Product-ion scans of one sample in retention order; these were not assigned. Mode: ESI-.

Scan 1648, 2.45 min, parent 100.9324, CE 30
mz <- c(99.9246, 100.9323)
intensity <- c(76, 100)

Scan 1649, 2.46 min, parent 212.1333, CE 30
mz <- c(92.0494, 136.0428, 141.0006, 146.0965, 148.1122, 156.0117)
intensity <- c(29, 22, 30, 44, 100, 19)

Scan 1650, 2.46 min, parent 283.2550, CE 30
mz <- c(201.0245)
intensity <- c(100)

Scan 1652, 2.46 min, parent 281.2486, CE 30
mz <- c(70.3103, 281.2487)
intensity <- c(1, 100)

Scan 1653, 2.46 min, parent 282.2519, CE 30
mz <- c(70.5612, 282.2521)
intensity <- c(1, 100)

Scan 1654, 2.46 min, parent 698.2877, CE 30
mz <- c(99.9696, 304.2274, 304.2641, 547.7158, 670.9775, 688.8389)
intensity <- c(81, 96, 100, 88, 87, 96)

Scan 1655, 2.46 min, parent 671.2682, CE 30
mz <- c(103.0676, 195.9343, 538.2798, 661.9589, 671.2687)
intensity <- c(3, 3, 3, 3, 100)

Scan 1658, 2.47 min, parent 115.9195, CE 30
mz <- c(78.1068, 89.0133, 99.9248, 115.9196)
intensity <- c(6, 59, 32, 100)

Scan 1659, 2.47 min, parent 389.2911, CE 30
mz <- c(140.0311, 224.9361, 259.2491, 281.2496, 287.7519, 349.1086)
intensity <- c(70, 64, 71, 100, 86, 79)

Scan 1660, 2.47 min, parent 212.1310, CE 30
mz <- c(92.0493, 134.0271, 136.0428, 141.0005, 146.0966, 148.1122, 156.0116)
intensity <- c(30, 5, 20, 31, 46, 100, 18)

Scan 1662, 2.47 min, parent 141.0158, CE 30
mz <- c(91.3788, 114.0094)
intensity <- c(82, 100)

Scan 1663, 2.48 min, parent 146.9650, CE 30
mz <- c(108.0028, 122.3993)
intensity <- c(97, 100)

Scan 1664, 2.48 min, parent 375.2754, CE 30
mz <- c(124.3960, 217.5731, 217.5941, 328.6483)
intensity <- c(48, 100, 77, 49)

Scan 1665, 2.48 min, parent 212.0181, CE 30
mz <- c(92.0493, 136.0427, 141.0004, 146.0965, 148.1122, 156.0115)
intensity <- c(32, 20, 30, 53, 100, 19)

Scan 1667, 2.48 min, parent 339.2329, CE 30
mz <- c(163.1120, 339.2333)
intensity <- c(67, 100)

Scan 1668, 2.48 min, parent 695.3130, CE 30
mz <- c(78.9578, 173.8241, 285.1258, 447.1301, 519.1859, 653.3007, 695.3132)
intensity <- c(3, 1, 1, 1, 1, 3, 100)

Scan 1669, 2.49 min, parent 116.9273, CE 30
mz <- c(90.0083, 99.9246, 116.9272)
intensity <- c(2, 22, 100)

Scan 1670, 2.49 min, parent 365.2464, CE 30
mz <- c(100.0858, 147.9671, 200.9438, 201.0261, 283.2637, 334.0361, 345.1193)
intensity <- c(47, 46, 47, 52, 100, 50, 48)

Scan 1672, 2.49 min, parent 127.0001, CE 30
mz <- c(83.9825)
intensity <- c(100)

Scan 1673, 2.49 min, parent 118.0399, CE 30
mz <- c(91.0293, 100.9248, 118.0402)
intensity <- c(52, 33, 100)

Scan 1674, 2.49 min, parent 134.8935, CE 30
mz <- c(99.9241, 102.8127, 134.8936)
intensity <- c(2, 1, 100)

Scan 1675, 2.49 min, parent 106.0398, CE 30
mz <- c(92.3639, 98.0610, 98.5246, 106.0399)
intensity <- c(3, 2, 2, 100)

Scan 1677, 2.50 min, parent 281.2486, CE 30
mz <- c(70.3103, 281.2486)
intensity <- c(1, 100)

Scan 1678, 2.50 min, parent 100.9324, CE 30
mz <- c(99.9246, 100.9324, 100.9663)
intensity <- c(84, 100, 1)

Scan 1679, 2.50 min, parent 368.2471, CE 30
mz <- c(71.8047, 100.4899, 108.6296, 124.9309, 138.2619, 209.2350, 219.1601)
intensity <- c(60, 62, 56, 78, 75, 73, 100)

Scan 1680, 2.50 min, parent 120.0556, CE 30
mz <- c(81.7143, 120.0554)
intensity <- c(4, 100)

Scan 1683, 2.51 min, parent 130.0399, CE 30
mz <- c(75.4311, 79.6636, 89.0131, 130.0401)
intensity <- c(10, 10, 40, 100)

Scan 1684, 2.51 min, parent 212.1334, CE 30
mz <- c(92.0494, 136.0427, 141.0005, 146.0966, 148.1122, 156.0113)
intensity <- c(30, 21, 31, 47, 100, 21)

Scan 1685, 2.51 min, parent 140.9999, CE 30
mz <- c(73.0074, 114.0091)
intensity <- c(81, 100)

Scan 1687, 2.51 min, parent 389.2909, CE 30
mz <- c(70.0922, 101.0496, 217.9614, 217.9825)
intensity <- c(42, 42, 66, 100)

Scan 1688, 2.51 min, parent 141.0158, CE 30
mz <- c(76.9414, 77.9801, 141.0194)
intensity <- c(28, 25, 100)

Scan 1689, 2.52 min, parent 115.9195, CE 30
mz <- c(89.0131, 99.9243, 115.9194)
intensity <- c(90, 24, 100)

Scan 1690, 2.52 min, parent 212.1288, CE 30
mz <- c(92.0493, 134.0268, 136.0426, 141.0004, 146.0965, 148.1122, 156.0115)
intensity <- c(31, 6, 23, 33, 46, 100, 22)

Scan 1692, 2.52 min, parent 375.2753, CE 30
mz <- c(73.0862, 74.1043, 147.0517, 361.9636)
intensity <- c(87, 91, 85, 100)

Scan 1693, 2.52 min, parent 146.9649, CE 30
mz <- c(70.9525, 75.1212)
intensity <- c(92, 100)

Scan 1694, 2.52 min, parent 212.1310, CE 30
mz <- c(92.0494, 134.0267, 136.0428, 141.0006, 146.0966, 148.1123, 156.0114)
intensity <- c(28, 6, 19, 27, 39, 100, 19)

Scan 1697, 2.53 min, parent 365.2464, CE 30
mz <- c(118.9683, 133.9836, 150.0573, 168.7952, 184.0991, 200.8885, 201.0242, 272.8394, 283.2646)
intensity <- c(21, 16, 18, 23, 21, 33, 25, 17, 100)

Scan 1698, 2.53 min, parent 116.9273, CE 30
mz <- c(90.0084, 99.9246, 116.9272)
intensity <- c(2, 25, 100)

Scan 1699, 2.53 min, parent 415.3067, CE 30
mz <- c(97.9694, 129.8534, 276.3436, 299.3718, 326.9287, 336.0985)
intensity <- c(79, 89, 85, 100, 89, 81)

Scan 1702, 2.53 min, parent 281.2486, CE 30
mz <- c(92.9265, 281.2487)
intensity <- c(1, 100)

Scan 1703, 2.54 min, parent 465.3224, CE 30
mz <- c(213.9058, 213.9306, 226.1261, 304.2352, 413.2030)
intensity <- c(70, 100, 20, 25, 26)

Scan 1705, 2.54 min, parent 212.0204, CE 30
mz <- c(92.0494, 134.0269, 136.0427, 141.0006, 146.0966, 148.1122, 156.0114)
intensity <- c(30, 6, 21, 28, 46, 100, 22)

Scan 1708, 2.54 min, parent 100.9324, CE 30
mz <- c(99.9246, 100.9324)
intensity <- c(79, 100)

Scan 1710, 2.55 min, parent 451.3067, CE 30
mz <- c(121.7588, 130.4878, 147.7211, 220.7142, 296.9505, 309.0791)
intensity <- c(67, 63, 69, 100, 68, 71)

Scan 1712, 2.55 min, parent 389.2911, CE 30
mz <- c(115.2902, 127.7537, 170.6439, 219.1759)
intensity <- c(52, 50, 46, 100)

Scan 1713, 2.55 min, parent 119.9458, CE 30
mz <- c(120.0192, 120.0556)
intensity <- c(18, 100)

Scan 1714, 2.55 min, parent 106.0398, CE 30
mz <- c(106.0399)
intensity <- c(100)

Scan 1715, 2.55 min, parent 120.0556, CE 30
mz <- c(74.8785, 79.0290, 120.0556)
intensity <- c(5, 7, 100)

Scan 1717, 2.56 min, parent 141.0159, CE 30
mz <- c(114.0087, 121.9118, 141.0193)
intensity <- c(35, 20, 100)

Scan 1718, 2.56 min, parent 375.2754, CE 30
mz <- c(100.0545, 118.1482, 200.9461, 202.0349)
intensity <- c(84, 91, 100, 91)

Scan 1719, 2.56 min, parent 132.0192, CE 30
mz <- c(70.2127, 77.0132, 91.0286)
intensity <- c(19, 100, 40)

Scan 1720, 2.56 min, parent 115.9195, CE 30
mz <- c(89.0134, 103.0328, 115.9193)
intensity <- c(77, 11, 100)

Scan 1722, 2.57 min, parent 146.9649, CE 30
mz <- c(119.2461, 141.3454)
intensity <- c(91, 100)

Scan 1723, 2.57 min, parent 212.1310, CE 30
mz <- c(92.0494, 134.0268, 136.0428, 141.0005, 146.0966, 148.1122, 156.0116)
intensity <- c(33, 7, 28, 35, 49, 100, 24)

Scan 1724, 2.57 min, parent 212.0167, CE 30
mz <- c(92.0494, 136.0427, 141.0004, 146.0965, 148.1122, 156.0115)
intensity <- c(28, 19, 25, 42, 100, 20)

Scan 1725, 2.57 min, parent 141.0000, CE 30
mz <- c(76.6242, 134.9292)
intensity <- c(100, 99)

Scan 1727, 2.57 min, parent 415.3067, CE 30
mz <- c(78.9308, 91.4991, 104.4406, 215.6831)
intensity <- c(21, 19, 21, 100)

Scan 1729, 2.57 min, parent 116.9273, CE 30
mz <- c(90.0084, 99.9246, 116.9272)
intensity <- c(2, 24, 100)

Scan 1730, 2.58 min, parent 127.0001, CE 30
mz <- c(70.7876, 74.9463, 75.7154, 82.6393, 83.1217, 90.9003, 113.6656)
intensity <- c(88, 84, 86, 100, 85, 90, 90)

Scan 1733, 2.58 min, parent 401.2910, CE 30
mz <- c(190.9222, 239.9818, 368.0180, 373.4142)
intensity <- c(87, 96, 97, 100)

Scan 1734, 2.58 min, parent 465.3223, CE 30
mz <- c(91.0384, 99.4157, 131.4503, 219.3066)
intensity <- c(61, 62, 65, 100)

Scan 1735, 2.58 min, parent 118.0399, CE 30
mz <- c(91.0290, 100.9251, 109.8616, 118.0401)
intensity <- c(41, 46, 8, 100)

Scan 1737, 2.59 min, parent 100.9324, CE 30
mz <- c(82.1813, 100.9324)
intensity <- c(1, 100)

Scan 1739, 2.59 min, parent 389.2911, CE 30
mz <- c(97.8557, 116.9722, 127.9952, 194.8342, 224.9342)
intensity <- c(85, 81, 94, 96, 100)

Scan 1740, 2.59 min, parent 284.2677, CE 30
mz <- c(86.1239, 96.3715, 119.9461, 178.9106, 197.3791, 220.6965, 284.2679)
intensity <- c(1, 1, 2, 7, 1, 1, 100)

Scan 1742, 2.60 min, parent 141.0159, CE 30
mz <- c(75.4335, 81.6517, 86.4436, 126.6617, 141.0195)
intensity <- c(25, 23, 26, 24, 100)

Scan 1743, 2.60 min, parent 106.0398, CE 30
mz <- c(77.9188, 106.0399)
intensity <- c(2, 100)

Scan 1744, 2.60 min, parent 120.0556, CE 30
mz <- c(72.4381, 75.4206, 120.0558)
intensity <- c(5, 5, 100)

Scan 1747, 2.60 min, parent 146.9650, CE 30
mz <- c(77.7772, 81.3852)
intensity <- c(100, 97)

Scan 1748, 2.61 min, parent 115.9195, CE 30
mz <- c(89.0130, 99.9248, 115.9196)
intensity <- c(98, 23, 100)

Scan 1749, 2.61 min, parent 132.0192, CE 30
mz <- c(77.0135, 91.0289)
intensity <- c(100, 39)

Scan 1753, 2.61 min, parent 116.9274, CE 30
mz <- c(90.0085, 99.9246, 116.9272)
intensity <- c(2, 22, 100)

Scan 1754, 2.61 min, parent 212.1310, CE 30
mz <- c(92.0493, 134.0267, 136.0425, 141.0004, 146.0966, 148.1122, 156.0115)
intensity <- c(30, 5, 18, 32, 40, 100, 21)

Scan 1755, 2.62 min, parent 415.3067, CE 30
mz <- c(83.1339, 99.9900, 144.6400, 165.3923, 177.3419, 220.7042, 235.9553, 236.1340)
intensity <- c(47, 50, 57, 51, 60, 100, 57, 60)

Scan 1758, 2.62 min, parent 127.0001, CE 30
mz <- c(126.9038)
intensity <- c(100)

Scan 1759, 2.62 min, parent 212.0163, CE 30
mz <- c(92.0493, 136.0426, 141.0005, 146.0966, 148.1121, 156.0115, 212.0126)
intensity <- c(25, 23, 34, 45, 100, 22, 8)

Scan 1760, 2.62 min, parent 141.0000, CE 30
mz <- c(70.3317)
intensity <- c(100)

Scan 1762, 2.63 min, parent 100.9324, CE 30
mz <- c(99.9246, 100.9323)
intensity <- c(74, 100)

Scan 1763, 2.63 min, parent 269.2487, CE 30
mz <- c(87.0499, 159.0139, 187.0090, 219.1645, 269.2486)
intensity <- c(1, 1, 2, 2, 100)

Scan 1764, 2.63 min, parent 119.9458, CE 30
mz <- c(97.1291, 106.9498)
intensity <- c(100, 87)

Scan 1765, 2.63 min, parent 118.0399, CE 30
mz <- c(91.0289, 100.9247, 118.0387)
intensity <- c(63, 40, 100)

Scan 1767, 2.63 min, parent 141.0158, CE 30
mz <- c(89.9287, 114.0084, 122.0203, 141.0195)
intensity <- c(47, 69, 47, 100)

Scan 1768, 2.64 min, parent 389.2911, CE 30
mz <- c(75.9616, 155.9314, 201.8135, 215.1711, 218.7501, 238.0536, 307.2651)
intensity <- c(13, 15, 15, 100, 15, 15, 17)

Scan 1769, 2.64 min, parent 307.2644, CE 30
mz <- c(102.9554, 118.9682, 224.0070, 259.3160, 307.2644)
intensity <- c(1, 1, 1, 1, 100)

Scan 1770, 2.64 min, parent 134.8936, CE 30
mz <- c(79.1801, 81.5023, 134.8936)
intensity <- c(2, 1, 100)

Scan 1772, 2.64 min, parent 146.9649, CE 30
mz <- c(82.4803, 82.8807, 86.8203, 142.2987, 144.3897)
intensity <- c(99, 96, 97, 100, 98)

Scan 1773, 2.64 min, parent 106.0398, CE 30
mz <- c(85.6221, 99.1690, 106.0399)
intensity <- c(3, 3, 100)

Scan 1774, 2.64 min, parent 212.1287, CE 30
mz <- c(92.0494, 136.0428, 141.0003, 146.0965, 148.1122, 156.0115)
intensity <- c(27, 21, 33, 46, 100, 20)

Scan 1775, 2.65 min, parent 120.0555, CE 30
mz <- c(78.3754, 110.2308, 120.0557)
intensity <- c(4, 6, 100)

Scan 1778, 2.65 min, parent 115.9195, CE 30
mz <- c(89.0135, 99.9245, 115.9194)
intensity <- c(54, 12, 100)

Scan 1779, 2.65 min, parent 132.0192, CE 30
mz <- c(77.0133, 90.9676, 91.0288)
intensity <- c(100, 22, 39)

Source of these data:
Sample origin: Homo sapiens
Mass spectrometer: Thermo Q Exactive HF hybrid Orbitrap
Genotype: HADHA mutant
Method: reversed phase C18, negative mode
Time: 12 days
Mass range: lowmz
Treatment: fatty acid supplementation
Material: iPSC-derived cardiomyocytes
Project: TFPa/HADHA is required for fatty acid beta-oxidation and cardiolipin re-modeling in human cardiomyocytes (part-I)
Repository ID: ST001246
